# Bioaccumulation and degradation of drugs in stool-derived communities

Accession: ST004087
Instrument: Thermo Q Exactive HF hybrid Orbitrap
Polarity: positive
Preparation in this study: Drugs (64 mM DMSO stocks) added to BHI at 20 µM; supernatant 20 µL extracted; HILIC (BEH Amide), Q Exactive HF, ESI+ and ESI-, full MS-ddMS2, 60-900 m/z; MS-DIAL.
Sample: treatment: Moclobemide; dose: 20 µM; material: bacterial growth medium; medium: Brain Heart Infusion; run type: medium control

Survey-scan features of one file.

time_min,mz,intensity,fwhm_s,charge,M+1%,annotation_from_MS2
0.34,144.982,2.2e8,1,1,4,
0.34,214.090,1.2e8,2,1,10,
0.34,141.959,1.2e8,1,1,3,
0.34,113.964,3.1e7,2,1,2,
0.34,114.092,1.9e7,1,1,6,
0.34,103.956,1.9e7,1,-,-,
0.34,121.966,1.4e7,1,-,-,
0.34,105.954,7.9e6,1,-,-,
0.34,139.963,7.0e6,2,1,2,
0.34,123.964,5.5e6,1,-,-,
0.34,72.081,4.8e6,2,-,-,
0.34,287.889,3.5e7,2,1,7,
0.34,159.969,2.4e7,2,-,-,
0.34,328.916,2.4e7,3,-,-,
0.34,305.899,1.6e7,2,1,7,
0.34,97.969,1.6e7,2,1,2,
0.34,102.128,7.4e6,1,-,-,C6H16N+
0.35,186.981,6.8e6,6,1,5,
0.35,139.988,6.1e6,6,-,-,
0.36,182.985,1.2e8,7,1,4,
0.36,141.959,6.7e7,3,1,3,
0.36,163.133,9.0e6,13,-,-,
0.36,180.990,7.3e6,7,1,7,
0.36,589.397,1.4e7,2,1,41,C33H57N4OS2+
0.36,132.102,1.0e7,4,-,-,
0.38,385.246,5.3e7,2,1,21,C19H37N4S2+
0.38,569.406,1.4e7,2,1,37,
0.38,351.235,7.6e6,2,1,17,
0.40,459.241,6.1e6,2,1,26,
0.40,431.209,6.3e6,2,1,24,
0.41,137.107,1.7e7,2,-,-,C8H13N2+
0.41,437.193,1.0e7,1,-,-,
0.41,362.290,1.0e7,2,1,19,
0.41,390.322,9.8e6,2,1,24,
0.41,199.113,7.3e6,2,-,-,
0.41,327.253,5.9e6,2,-,-,
0.42,432.238,1.3e8,2,1,27,
0.42,415.212,5.5e7,2,1,25,
0.42,123.092,1.9e7,2,1,6,C7H11N2+
0.42,460.270,1.5e7,2,-,-,
0.42,132.102,1.0e7,2,-,-,
0.42,119.086,5.2e6,2,-,-,
0.42,109.076,8.4e7,2,1,7,C6H9N2+
0.42,461.295,2.4e7,2,1,26,
0.42,138.995,1.4e7,7,-,-,
0.42,193.170,4.7e6,1,-,-,
0.43,211.144,1.0e8,2,1,11,
0.43,110.020,3.3e7,2,-,-,
0.43,98.512,2.2e7,2,-,-,
0.43,328.915,2.2e7,3,1,9,
0.43,352.096,1.4e7,2,1,16,
0.43,287.889,1.3e7,3,1,8,
0.43,102.128,9.5e6,3,1,6,C6H16N+
0.43,111.092,7.3e6,2,-,-,
0.43,265.097,6.8e6,2,1,17,
0.43,154.990,6.6e6,6,-,-,
0.43,84.081,6.6e6,1,-,-,
0.43,167.118,6.4e6,2,1,7,
0.43,305.899,5.5e6,3,-,-,
0.43,180.102,5.2e6,3,1,15,
0.44,245.129,8.4e7,2,1,14,
0.44,197.129,4.5e7,3,1,10,
0.44,105.037,1.0e7,1,1,4,
0.44,345.053,7.6e6,3,1,20,
0.44,60.045,6.9e6,8,-,-,
0.44,156.102,8.7e6,4,1,8,C8H14NO2+
0.44,144.048,7.2e6,5,1,8,
0.44,284.139,4.8e6,2,-,-,
0.45,229.101,2.8e7,2,1,10,C10H17N2O2S+
0.45,152.071,1.0e7,3,1,9,C8H10NO2+
0.45,105.037,8.4e6,4,1,5,
0.45,329.025,5.8e6,3,1,12,
0.45,153.102,1.2e7,6,1,8,C8H13N2O+
0.45,114.092,5.0e6,7,1,7,
0.46,165.102,1.1e7,3,1,9,C9H13N2O+
0.47,132.102,1.4e7,6,1,6,
0.47,142.086,1.1e7,7,1,8,
0.47,338.080,6.9e6,6,1,14,
0.47,96.045,6.9e6,2,1,6,
0.50,197.001,5.1e6,2,-,-,
0.51,125.071,5.2e6,8,-,-,C6H9N2O+
0.51,93.037,1.9e7,2,1,4,
0.51,241.155,1.3e7,3,1,11,C12H21N2O3+
0.51,202.144,8.8e6,2,1,10,C10H20NO3+
0.53,139.087,3.3e7,5,1,7,C7H11N2O+
0.53,195.113,1.1e7,4,1,12,C10H15N2O2+
0.53,98.512,6.4e6,3,-,-,
0.53,79.022,2.3e7,1,-,-,
0.53,110.020,1.2e7,6,-,-,
0.53,227.139,7.9e6,4,1,10,C11H19N2O3+
0.53,181.097,5.1e6,4,1,10,C9H13N2O2+
0.54,86.060,2.1e7,3,1,4,
0.54,430.201,1.2e7,2,1,20,C19H32N3O6S+
0.54,114.055,7.7e6,4,1,6,C5H8NO2+
0.55,118.086,9.0e6,27,1,5,
0.55,100.076,1.0e8,4,1,6,
0.55,219.973,6.1e7,3,1,4,
0.55,178.946,1.7e7,3,-,-,
0.55,261.124,1.0e7,2,1,19,cyclo(tyrosyl-prolyl); C14H16N2O3 [M+H]+
0.55,361.048,5.1e6,2,1,19,
0.55,128.514,4.8e6,2,-,-,
0.56,79.022,1.5e9,1,-,-,
0.56,252.123,5.4e6,4,-,-,
0.57,135.499,5.5e6,2,-,-,
0.58,81.026,1.5e7,3,-,-,
0.59,256.960,6.7e7,6,1,6,
0.59,61.011,2.2e7,7,-,-,
0.60,144.988,2.6e7,4,-,-,
0.60,79.022,5.4e9,3,1,3,
0.60,157.035,8.4e8,5,1,4,C4H13O2S2+
0.60,254.965,5.3e6,6,-,-,
0.61,80.021,5.0e7,4,-,-,
0.61,63.998,2.7e7,7,-,-,
0.61,158.035,1.3e7,5,-,-,
0.61,101.003,4.7e6,5,-,-,
0.62,81.026,1.4e7,5,-,-,
0.63,79.022,5.3e9,5,-,-,
0.63,157.028,5.1e6,5,-,-,
0.63,123.055,9.8e7,4,1,7,Nicotinamide; C6H6N2O [M+H]+
0.64,120.048,1.2e7,9,-,-,
0.65,183.113,7.2e6,5,1,17,C9H15N2O2+
0.65,273.950,5.7e6,4,-,-,
0.66,110.060,3.4e7,8,-,-,C6H8NO+
0.67,81.017,2.6e8,5,-,-,
0.68,261.123,2.0e7,4,1,15,cyclo(tyrosyl-prolyl); C14H16N2O3 [M+H]+
0.68,169.097,6.6e6,5,1,10,C8H13N2O2+
0.68,182.129,4.9e6,3,-,-,
0.69,126.055,7.9e6,5,-,-,C6H8NO2+
0.69,199.108,7.4e6,4,-,-,
0.69,218.139,6.5e6,5,-,-,C10H20NO4+
0.70,79.022,1.8e9,2,-,-,
0.71,155.081,5.7e6,4,-,-,
0.71,86.060,1.5e7,2,-,-,
0.72,146.081,1.1e7,2,-,-,
0.72,79.022,1.0e9,2,1,3,
0.74,269.105,1.0e9,5,1,14,C13H17ClN2O2 [M+H]+
0.74,79.022,8.4e8,2,-,-,
0.74,67.275,1.1e7,5,-,-,
0.74,138.995,7.1e6,10,1,8,
0.74,182.037,1.7e7,5,1,9,C9H9ClNO+
0.74,193.170,8.2e6,6,-,-,C12H21N2+
0.74,67.277,8.2e6,5,-,-,
0.76,110.020,5.3e6,12,-,-,
0.77,141.959,8.8e6,15,-,-,
0.78,182.985,3.2e7,15,1,4,
0.78,179.154,1.6e7,6,1,9,
0.78,314.207,7.4e6,4,-,-,
0.78,98.060,4.9e6,4,-,-,
0.78,80.025,1.0e7,3,-,-,
0.80,140.071,6.7e6,6,1,7,C7H10NO2+
0.80,185.097,4.9e6,3,1,14,
0.81,213.139,7.5e6,6,1,16,C14H17N2+
0.83,165.139,2.6e7,6,1,9,C10H17N2+
0.83,191.154,9.7e6,5,1,11,C12H19N2+
0.83,293.113,7.3e6,3,-,-,
0.85,199.123,1.2e7,5,1,15,C13H15N2+
0.85,102.128,1.1e7,5,1,7,C6H16N+
0.85,132.102,1.1e7,3,-,-,
0.85,250.116,6.2e6,5,1,11,
0.85,67.277,4.9e6,3,-,-,
0.87,185.092,5.6e6,6,1,9,
0.87,157.097,4.7e6,5,-,-,C7H13N2O2+
0.87,79.022,1.3e8,7,1,2,
0.87,298.097,7.6e7,6,1,11,5'-methylthioadenosine; C11H15N5O3S [M+H]+
0.89,151.123,3.5e7,5,1,10,C9H15N2+
0.89,228.134,5.6e7,5,1,11,C10H18N3O3+
0.89,211.108,1.2e7,6,1,10,C10H15N2O3+
0.89,213.123,6.2e6,7,1,11,
0.91,243.134,8.9e6,5,1,14,C11H19N2O4+
0.91,81.017,5.6e6,3,-,-,
0.91,262.119,5.5e6,6,1,18,C13H16N3O3+
0.93,185.107,9.8e6,6,1,12,C12H13N2+
0.94,88.112,5.1e6,19,-,-,
0.94,186.076,5.8e6,7,1,9,C8H12NO4+
0.94,61.040,5.6e6,5,-,-,
0.95,132.102,1.4e7,5,-,-,C6H14NO2+
0.95,220.118,6.0e7,4,1,10,pantothenic acid; C9H17NO5 [M+H]+
0.96,183.092,6.1e6,4,-,-,
0.97,124.087,7.3e6,4,-,-,C6H10N3+
0.97,225.123,1.2e7,9,1,12,C11H17N2O3+
0.97,204.123,4.9e6,4,1,8,C9H18NO4+
0.98,242.150,6.7e7,9,-,-,
0.99,199.108,3.6e7,7,1,10,C9H15N2O3+
1.00,411.260,2.1e7,8,-,-,C20H35N4O5+
1.00,132.102,2.1e7,9,-,-,C6H14NO2+
1.00,264.132,1.4e7,7,1,10,
1.00,175.108,1.3e7,5,1,7,
1.00,124.087,7.2e6,2,-,-,C6H10N3+
1.00,243.154,6.2e6,9,-,-,
1.00,255.006,5.6e6,6,1,9,
1.02,79.022,7.5e7,11,-,-,
1.02,86.097,5.7e6,11,-,-,
1.03,185.092,1.3e7,7,1,8,C8H13N2O3+
1.03,330.203,1.2e7,11,-,-,C15H28N3O5+
1.03,124.087,7.7e6,3,-,-,C6H10N3+
1.03,276.134,7.4e6,8,1,16,C14H18N3O3+
1.03,118.086,6.4e6,31,-,-,
1.04,124.039,3.7e7,5,1,6,C6H6NO2+
1.04,214.119,1.1e7,7,1,11,C9H16N3O3+
1.05,427.255,9.2e6,9,-,-,C20H35N4O6+
1.06,215.139,4.9e6,8,1,12,
1.07,102.128,1.1e7,13,-,-,C6H16N+
1.08,227.103,4.3e7,3,1,10,
1.08,209.092,8.4e6,9,1,12,C10H13N2O3+
1.08,140.082,8.1e6,7,1,7,C6H10N3O+
1.08,246.091,5.3e6,7,-,-,C9H16N3O3S+
1.11,150.077,6.8e6,7,-,-,
1.11,195.149,4.9e6,9,1,14,C11H19N2O+
1.13,195.077,2.2e7,7,1,10,C9H11N2O3+
1.13,213.106,5.5e6,7,-,-,
1.14,170.081,2.1e7,8,1,8,pyridoxine; C8H11NO3 [M+H]+
1.14,178.134,1.0e7,7,1,11,C10H16N3+
1.14,171.076,6.0e6,4,1,9,
1.15,79.022,4.9e7,2,-,-,
1.15,124.087,9.2e6,3,-,-,C6H10N3+
1.16,212.103,5.9e7,7,-,-,C9H14N3O3+
1.16,226.119,1.9e7,7,1,12,C10H16N3O3+
1.16,184.108,1.3e7,7,1,8,C8H14N3O2+
1.18,245.096,6.3e7,8,1,10,C10H17N2O3S+
1.18,137.107,3.7e7,6,1,9,C8H13N2+
1.18,132.102,1.0e7,14,-,-,C6H14NO2+
1.18,181.097,9.0e6,8,1,10,C9H13N2O2+
1.18,124.087,8.7e6,2,-,-,C6H10N3+
1.18,88.112,6.2e6,9,-,-,
1.18,282.120,4.8e6,8,1,12,
1.21,137.107,3.3e7,3,-,-,C8H13N2+
1.22,149.107,8.5e6,7,-,-,C9H13N2+
1.22,88.112,6.5e6,2,1,5,
1.25,276.134,4.0e7,9,1,15,C14H18N3O3+
1.25,228.134,7.5e6,9,1,9,C10H18N3O3+
1.25,259.108,4.8e6,9,1,11,
1.27,86.060,9.3e6,5,1,5,C4H8NO+
1.27,147.076,9.0e6,5,1,6,
1.28,206.102,1.5e7,7,1,8,C8H16NO5+
1.28,124.087,9.7e6,9,-,-,C6H10N3+
1.29,79.022,3.8e7,2,-,-,
1.31,183.113,6.5e6,16,-,-,
1.35,118.086,7.2e6,30,-,-,
1.35,167.118,4.8e6,9,1,11,C9H15N2O+
1.36,79.022,3.4e7,4,-,-,
1.37,123.092,2.8e7,9,1,7,C7H11N2+
1.37,124.087,9.6e6,2,-,-,
1.38,135.092,7.8e6,7,1,9,
1.38,427.255,7.2e6,7,1,21,C20H35N4O6+
1.38,227.103,2.7e7,5,1,10,
1.38,158.081,2.6e7,3,-,-,C7H12NO3+
1.41,79.022,3.2e7,3,-,-,
1.41,158.081,3.1e7,5,1,8,C7H12NO3+
1.41,124.087,1.0e7,2,-,-,C6H10N3+
1.41,234.085,5.3e6,8,1,11,
1.44,132.102,9.1e6,5,-,-,C6H14NO2+
1.44,88.112,7.7e6,2,-,-,C5H14N+
1.45,212.103,6.3e7,8,1,9,C9H14N3O3+
1.45,79.022,2.9e7,2,-,-,
1.45,195.077,4.7e6,8,-,-,C9H11N2O3+
1.47,123.092,4.9e6,3,-,-,C7H11N2+
1.47,79.022,3.0e7,4,-,-,
1.47,88.112,8.7e6,2,-,-,C5H14N+
1.49,196.170,1.9e7,117,-,-,C12H22NO+
1.49,124.087,1.1e7,6,-,-,C6H10N3+
1.49,198.185,8.0e6,101,1,14,C12H24NO+
1.54,184.064,3.1e7,8,1,5,C5H14NO4S+
1.56,245.096,3.4e7,8,1,10,C10H17N2O3S+
1.56,79.022,3.0e7,16,-,-,
1.56,226.119,1.4e7,7,1,10,C10H16N3O3+
1.56,88.112,1.3e7,7,1,6,C5H14N+
1.56,124.087,1.2e7,4,1,8,C6H10N3+
1.57,136.062,5.3e7,1,-,-,C5H6N5+
1.59,109.076,2.0e7,3,1,7,C6H9N2+
1.59,132.102,9.3e6,7,-,-,
1.59,102.128,7.8e6,23,-,-,C6H16N+
1.60,328.187,8.3e6,6,1,16,C15H26N3O5+
1.62,88.112,5.9e6,2,-,-,C5H14N+
1.62,243.134,5.9e7,5,1,12,
1.62,485.261,8.4e6,4,1,23,
1.62,153.102,6.3e6,8,1,11,C8H13N2O+
1.63,378.189,1.1e7,4,1,15,
1.64,136.062,3.9e8,5,1,5,C5H6N5+
1.64,137.059,6.9e6,4,1,9,
1.64,105.070,2.7e7,6,1,8,C8H9+
1.64,122.097,2.4e7,5,1,8,Phenethylamine; C8H11N [M+H]+
1.64,137.065,2.2e7,4,-,-,
1.64,194.165,7.0e6,6,1,13,C11H20N3+
1.67,272.100,1.4e7,3,1,10,
1.67,219.080,1.4e7,5,1,10,C8H15N2O3S+
1.67,102.128,1.2e7,2,-,-,C6H16N+
1.67,124.087,8.1e6,3,-,-,
1.67,186.087,5.0e6,4,1,7,C7H12N3O3+
1.68,159.028,5.1e6,3,1,7,
1.69,137.046,1.9e8,4,1,5,
1.70,60.045,5.6e6,11,-,-,
1.70,404.143,3.6e7,3,1,17,
1.70,206.102,1.4e7,6,1,9,C8H16NO5+
1.70,67.025,5.7e6,5,-,-,
1.71,164.082,3.4e7,4,1,9,C8H10N3O+
1.71,200.103,1.1e7,4,1,8,C8H14N3O3+
1.71,183.076,6.9e6,4,-,-,
1.71,269.101,5.7e6,5,-,-,
1.72,268.104,5.6e8,4,1,11,
1.72,214.090,4.2e7,50,-,-,
1.72,102.128,1.6e7,5,-,-,C6H16N+
1.72,250.105,1.2e7,2,1,10,
1.74,95.061,1.7e7,4,1,6,
1.74,223.144,5.3e6,3,1,13,C12H19N2O2+
1.74,114.066,1.3e9,3,1,4,C4H8N3O+
1.74,227.125,2.8e8,3,1,9,C8H15N6O2+
1.74,84.081,6.2e6,5,-,-,C5H10N+
1.74,83.061,4.9e6,6,-,-,
1.75,228.122,6.4e6,3,-,-,
1.76,115.063,1.4e7,4,1,7,
1.76,129.102,1.4e7,4,1,6,C6H13N2O+
1.76,117.085,8.5e6,3,-,-,
1.76,172.119,6.4e6,3,-,-,C6H14N5O+
1.76,99.092,5.8e6,3,-,-,C5H11N2+
1.77,86.097,1.1e7,4,1,6,C5H12N+
1.77,88.112,8.1e6,12,-,-,
1.77,114.088,5.4e6,2,-,-,
1.78,104.103,1.1e7,4,-,-,
1.78,84.081,1.0e7,5,1,8,C5H10N+
1.81,113.164,1.7e7,4,1,6,
1.82,104.107,2.5e9,3,1,0,C5H14NO [M]+
1.82,105.111,1.4e8,4,1,2,
1.82,167.093,8.8e6,5,1,10,
1.82,167.118,5.0e6,5,-,-,
1.85,124.087,1.2e7,11,-,-,C6H10N3+
1.85,409.245,6.1e6,3,1,27,C20H33N4O5+
1.86,79.022,1.7e7,19,-,-,
1.86,88.112,9.9e6,4,1,5,
1.86,140.082,8.1e6,3,1,7,
1.86,156.077,4.9e6,3,1,6,C6H10N3O2+
1.87,211.119,7.4e6,3,1,9,C9H15N4O2+
1.87,153.102,4.7e6,11,1,7,C8H13N2O+
1.88,194.165,1.8e7,3,1,13,C11H20N3+
1.88,124.087,1.4e7,6,-,-,C6H10N3+
1.88,602.264,6.6e6,6,1,33,C29H40N5O7S+
1.88,340.187,6.0e6,6,1,18,
1.89,166.072,1.4e7,3,1,6,
1.89,277.118,1.2e7,4,1,15,
1.89,314.171,7.5e6,4,1,16,C14H24N3O5+
1.89,105.111,6.8e6,2,-,-,
1.90,358.270,8.9e6,3,1,19,
1.90,88.076,5.4e6,3,1,5,
1.90,154.072,1.3e7,3,1,6,C5H7N5O [M+H]+
1.90,292.129,1.0e7,3,1,16,C14H18N3O4+
1.90,156.113,6.3e6,2,1,8,C7H14N3O+
1.91,273.160,4.8e6,2,1,17,C16H21N2O2+
1.92,229.118,7.6e7,4,1,10,C10H17N2O4+
1.92,85.133,4.3e7,2,1,2,
1.92,279.170,1.7e7,3,1,16,
1.92,457.229,1.4e7,3,1,24,C20H33N4O8+
1.93,174.112,8.0e6,3,1,7,C8H16NO3+
1.94,121.065,9.3e6,2,1,9,C8H9O+
1.95,316.129,1.8e7,3,-,-,
1.95,376.223,1.3e7,7,-,-,
1.96,183.113,1.2e7,3,1,9,
1.97,209.129,9.1e6,3,1,12,C11H17N2O2+
1.97,74.072,3.3e7,2,1,2,
1.97,194.165,1.5e7,3,1,11,C11H20N3+
1.97,255.170,1.3e7,3,1,15,C13H23N2O3+
1.98,124.087,7.9e6,2,-,-,C6H10N3+
1.98,90.092,4.8e6,3,1,5,
1.99,130.098,2.7e8,3,1,0,C5H12N3O+
1.99,112.087,2.8e7,3,1,5,
1.99,131.101,1.5e7,3,-,-,
1.99,344.255,1.4e7,4,1,18,
1.99,211.144,8.5e6,4,1,11,C11H19N2O2+
1.99,251.150,2.7e8,2,1,13,
1.99,70.066,2.6e7,2,1,4,
1.99,289.155,9.2e6,2,1,18,
1.99,84.081,6.6e6,2,1,7,C5H10N+
2.00,496.277,3.6e7,3,1,27,C23H38N5O7+
2.00,127.123,1.7e7,3,1,7,
2.01,124.087,6.1e6,3,-,-,C6H10N3+
2.01,237.123,5.2e6,2,1,12,C12H17N2O3+
2.01,139.087,4.7e6,2,1,9,C7H11N2O+
2.02,308.172,2.2e7,2,1,15,
2.02,342.239,1.2e7,7,1,19,diprotin A; C17H31N3O4 [M+H]+
2.02,317.134,9.5e6,7,1,14,C13H21N2O7+
2.02,180.150,7.4e6,3,1,10,C10H18N3+
2.03,245.186,1.6e8,3,1,13,C12H25N2O3+
2.03,112.051,4.8e7,2,1,4,
2.03,356.229,5.9e6,2,1,19,
2.03,197.128,4.9e6,3,1,10,C10H17N2O2+
2.04,473.276,3.0e7,3,1,28,C25H37N4O5+
2.04,74.061,3.2e7,3,1,3,
2.05,265.155,7.4e6,3,1,13,
2.05,318.218,6.0e6,2,1,21,
2.06,285.135,2.2e7,2,1,16,
2.06,889.482,1.2e7,5,1,55,
2.06,132.102,9.5e6,26,-,-,C6H14NO2+
2.06,237.135,8.1e6,2,1,11,C11H17N4O2+
2.08,308.172,1.3e7,2,1,15,
2.08,242.114,6.4e6,2,1,11,C10H16N3O4+
2.08,269.107,1.5e7,2,1,11,C11H17N4O2S+
2.08,261.090,1.5e7,3,1,11,C10H17N2O4S+
2.08,330.239,7.8e6,4,1,17,
2.08,636.339,5.7e6,3,1,35,C34H46N5O7+
2.09,279.170,2.5e7,2,1,16,
2.09,318.181,5.5e6,2,1,15,
2.11,427.292,2.7e7,3,1,23,C21H39N4O5+
